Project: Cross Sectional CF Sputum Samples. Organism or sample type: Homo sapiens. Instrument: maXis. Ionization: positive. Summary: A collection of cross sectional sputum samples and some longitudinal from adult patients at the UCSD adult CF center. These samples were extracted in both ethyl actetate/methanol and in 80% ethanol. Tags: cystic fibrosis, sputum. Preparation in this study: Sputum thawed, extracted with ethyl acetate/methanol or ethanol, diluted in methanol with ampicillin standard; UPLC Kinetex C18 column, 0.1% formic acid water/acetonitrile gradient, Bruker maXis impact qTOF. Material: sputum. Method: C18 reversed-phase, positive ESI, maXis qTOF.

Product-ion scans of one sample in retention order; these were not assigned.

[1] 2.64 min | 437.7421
124.9235[18]
127.0867[100]
147.0769[21]
155.0828[64]
186.1270[39]
195.1139[20]
216.1144[19]
227.9289[20]
244.1257[26]
252.1322[21]
283.1738[50]
312.6904[18]
315.1029[20]
361.2012[21]
362.1978[18]
372.2230[30]
380.2292[35]
381.2310[27]

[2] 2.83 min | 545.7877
98.0594[31]
127.0876[100]
155.0827[86]
161.0183[22]
167.1215[28]
168.0634[37]
195.1165[31]
196.1163[28]
226.1159[25]
244.1287[69]
252.1331[26]
305.1508[21]
341.1813[46]
351.2330[20]
380.7109[21]
463.7642[21]
521.2768[20]
541.8082[21]

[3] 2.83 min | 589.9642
102.0761[12]
147.0792[14]
155.0817[14]
157.0936[16]
185.0921[32]
226.1110[13]
244.1301[100]
245.1310[18]
269.1583[13]
346.0218[12]
380.1526[13]
380.2399[17]
452.1889[14]
454.9704[13]
462.6775[13]
466.7228[12]
480.5100[14]
559.6517[13]

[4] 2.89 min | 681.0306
127.0859[20]
129.1023[16]
155.0814[43]
157.0969[100]
158.1002[14]
185.0916[88]
224.1433[18]
226.1228[17]
244.1297[53]
252.1339[24]
253.1364[15]
283.1791[20]
349.1890[19]
375.6928[15]
380.2234[18]
423.7263[16]
526.2953[17]
681.0242[26]

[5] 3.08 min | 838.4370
171.8390[27]
183.1463[62]
211.1463[47]
226.1274[34]
324.1535[36]
341.1762[32]
349.1911[44]
373.1885[25]
423.1887[32]
450.2254[27]
458.7348[44]
514.2496[100]
514.7505[47]
563.2773[33]
605.8206[35]
619.3235[44]
619.8243[35]
620.3393[27]

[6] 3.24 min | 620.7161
84.0444[48]
127.0825[56]
148.0654[49]
198.0861[78]
237.1346[48]
246.1013[48]
283.1804[52]
300.1121[48]
312.1487[67]
338.1043[52]
340.1471[56]
397.1835[56]
403.9191[49]
443.2421[61]
455.1747[75]
528.1843[67]
559.2220[100]
587.3510[58]

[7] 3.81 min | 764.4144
86.0979[13]
115.0891[11]
190.0403[12]
211.1432[13]
212.0917[10]
228.1390[12]
231.8017[12]
297.0858[10]
350.1978[12]
452.7171[10]
524.2899[11]
587.2643[10]
631.3658[10]
644.7475[11]
649.3936[11]
677.3869[11]
747.5142[12]
764.4189[100]

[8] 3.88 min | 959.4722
178.1288[11]
183.1462[11]
187.1140[12]
211.1439[11]
212.1786[13]
286.1760[100]
287.1833[35]
340.2111[11]
385.2451[16]
512.2613[11]
537.2045[15]
686.4069[12]
767.3627[11]
785.6647[12]
832.0193[10]
902.6862[10]
928.8538[10]
937.4341[10]

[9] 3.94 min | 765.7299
98.0613[13]
155.0825[23]
173.0895[11]
183.1487[11]
229.1540[100]
230.1606[12]
287.1786[11]
321.1446[14]
324.1691[14]
355.1562[15]
356.1650[15]
573.8866[12]
583.3065[30]
619.9644[12]
671.0667[11]
689.5900[12]
712.2910[11]
758.8866[14]

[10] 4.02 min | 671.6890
156.0427[8]
166.0861[8]
169.1010[8]
212.1372[10]
220.0572[8]
247.1317[9]
263.1390[100]
278.1288[8]
279.0943[8]
323.1732[8]
331.1645[10]
423.7459[8]
458.2498[9]
462.7589[8]
464.9081[8]
472.9103[8]
589.2996[9]
631.3264[11]

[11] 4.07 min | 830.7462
116.0722[10]
116.0894[10]
185.1668[10]
189.1290[10]
211.1445[20]
286.1774[100]
287.1786[21]
302.1614[11]
341.2057[9]
406.2265[10]
503.3071[9]
517.2634[9]
589.8931[9]
664.7532[10]
680.9545[10]
691.2852[11]
716.2601[10]
812.4489[10]

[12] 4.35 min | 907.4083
130.0864[14]
136.0772[14]
293.1488[26]
315.1532[22]
321.1442[100]
322.1440[22]
404.1746[12]
405.1787[13]
478.2187[61]
479.2235[24]
569.2584[16]
587.2719[17]
613.2836[11]
641.2777[24]
642.2839[17]
742.3275[17]
743.3328[16]
907.4019[17]

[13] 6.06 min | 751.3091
159.0066[9]
169.1138[10]
184.0675[9]
211.2127[10]
218.0946[11]
304.9737[10]
337.2258[11]
346.0107[13]
423.9008[9]
432.1548[11]
437.1953[100]
438.1940[32]
440.9518[12]
474.7578[11]
550.7889[10]
569.1771[9]
625.8040[9]
721.9691[10]

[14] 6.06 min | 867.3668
110.0758[14]
128.0580[11]
133.1030[9]
136.0825[11]
317.9253[10]
327.7545[9]
334.9933[11]
434.9239[11]
437.2652[12]
453.1652[100]
453.2318[10]
454.1720[58]
455.1716[44]
476.9998[9]
600.6747[10]
665.8502[9]
749.7010[10]
835.0729[13]

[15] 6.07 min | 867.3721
129.1040[7]
185.1750[8]
313.0388[7]
348.1292[7]
356.1943[7]
391.9362[7]
453.1658[100]
453.2428[7]
454.1679[35]
455.1588[22]
456.1735[7]
458.9055[8]
482.9011[7]
606.5554[10]
610.0610[7]
685.0901[7]
776.8808[7]
806.3776[6]

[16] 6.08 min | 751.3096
135.0088[9]
159.1020[11]
234.8354[10]
265.9037[11]
336.1938[10]
337.1049[9]
343.9432[9]
355.1821[9]
375.6855[9]
414.9932[11]
437.1928[100]
438.2013[24]
439.1810[10]
506.0403[13]
539.9176[10]
582.9373[9]
713.3850[11]
733.7199[11]

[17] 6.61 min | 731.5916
97.0640[14]
126.9850[11]
167.1832[14]
184.0733[100]
184.1080[11]
185.0397[11]
189.0717[15]
215.1455[11]
235.1035[11]
321.1947[11]
376.9232[12]
400.0096[12]
457.1058[12]
479.2255[11]
506.2817[11]
582.2031[12]
592.5323[11]
633.2258[11]

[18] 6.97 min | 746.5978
86.0943[9]
96.0911[12]
104.1106[10]
106.1017[9]
147.0118[11]
184.0738[100]
277.9265[10]
306.9419[10]
335.9750[14]
395.1975[9]
427.9090[9]
457.2673[9]
470.9367[10]
524.2539[10]
562.2412[9]
574.2918[13]
603.5236[9]
606.5579[13]

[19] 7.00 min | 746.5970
86.0962[14]
95.0882[11]
163.0300[11]
184.0714[100]
185.0786[19]
227.0926[14]
254.9236[12]
269.0996[12]
287.1721[13]
376.9348[11]
409.0013[10]
420.7839[12]
449.8839[10]
482.2635[11]
482.8311[11]
551.5083[11]
608.7899[11]
746.6058[14]

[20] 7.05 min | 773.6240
184.0752[100]
184.1216[15]
185.0816[8]
266.2475[9]
302.0373[9]
308.8257[8]
318.9047[9]
339.2882[7]
390.8667[11]
401.8728[9]
408.2943[10]
422.9767[8]
451.2218[7]
460.7984[10]
508.2899[15]
525.2015[8]
616.1747[8]
653.2768[8]

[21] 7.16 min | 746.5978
135.0017[9]
140.0721[12]
176.0625[9]
184.0728[100]
185.0829[10]
186.1283[10]
198.0147[9]
225.1524[9]
233.0213[9]
234.9205[8]
273.2174[10]
297.1647[8]
313.1898[9]
331.0160[11]
357.1965[10]
441.8204[9]
606.5460[11]
665.0912[9]

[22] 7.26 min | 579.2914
124.9369[7]
150.9814[6]
155.0361[10]
173.0268[8]
220.9456[8]
222.8942[6]
245.0859[6]
255.0949[6]
285.9001[6]
301.1413[100]
302.1406[28]
302.1453[19]
303.1020[5]
304.1065[7]
308.7625[9]
320.9666[7]
404.9867[6]
576.5090[7]

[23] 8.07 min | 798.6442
120.9891[13]
124.9969[14]
135.1219[11]
182.0851[10]
184.0733[100]
194.9718[12]
195.0022[27]
208.0037[11]
266.2861[11]
282.9665[13]
310.0772[11]
339.9619[12]
453.2335[11]
454.2667[12]
459.2453[13]
516.2780[11]
518.2085[15]
661.6556[12]

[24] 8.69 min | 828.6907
105.0661[12]
146.9804[9]
184.0725[100]
185.0478[9]
185.0714[12]
223.0218[12]
341.3158[10]
354.0963[10]
428.2750[10]
446.8783[9]
463.7599[9]
475.1997[14]
551.4987[10]
553.6951[9]
591.1683[9]
641.4157[11]
714.5266[10]
757.5649[11]

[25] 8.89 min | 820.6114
77.9117[11]
79.0564[9]
104.1086[10]
123.1238[9]
184.0736[100]
185.0728[13]
210.0962[10]
353.2702[9]
401.8287[9]
628.8515[9]
632.5769[10]
633.5792[13]
638.5345[9]
684.9496[11]
756.5669[14]
761.5179[12]
818.5987[15]
820.6014[21]

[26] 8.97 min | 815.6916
100.0876[6]
109.1020[6]
120.9695[9]
125.0015[9]
138.0819[6]
146.9795[14]
184.0742[100]
185.0763[28]
198.9952[6]
207.9991[30]
573.4892[6]
628.5589[10]
754.5236[8]
756.5446[11]
764.5083[7]
811.5927[7]
812.5346[10]
812.5924[6]

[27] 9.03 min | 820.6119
101.0584[12]
135.0064[11]
138.0530[14]
184.0724[100]
195.1746[11]
342.8711[11]
402.2551[12]
463.2193[12]
520.2562[13]
613.5715[12]
631.5911[20]
757.6362[11]
759.1855[13]
759.5502[17]
760.5304[13]
761.5393[20]
781.5584[11]
818.6434[14]

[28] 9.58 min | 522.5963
117.0661[5]
123.0865[6]
132.9863[4]
135.0043[4]
167.0395[6]
184.0705[4]
184.8913[5]
190.0161[4]
270.3156[6]
283.2814[4]
296.8946[4]
329.2319[4]
375.3507[4]
386.1064[4]
410.4584[4]
422.3803[5]
512.5229[4]
522.5961[100]

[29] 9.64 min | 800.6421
131.1061[7]
164.0061[6]
184.0736[100]
185.0750[26]
186.0741[7]
195.0010[11]
233.0354[7]
339.2906[8]
379.1727[7]
459.2631[6]
521.3450[7]
522.6257[6]
603.5431[7]
661.5511[7]
738.5341[8]
797.6198[7]
798.6397[11]
800.6329[7]

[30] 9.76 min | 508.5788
109.0748[13]
170.9749[10]
173.0478[9]
175.0144[9]
175.1381[9]
184.8909[10]
185.8869[13]
193.9959[9]
242.8455[13]
254.2825[16]
254.8185[10]
280.0845[10]
290.9978[10]
314.3870[12]
372.8046[12]
481.2637[10]
483.3636[10]
508.5831[100]
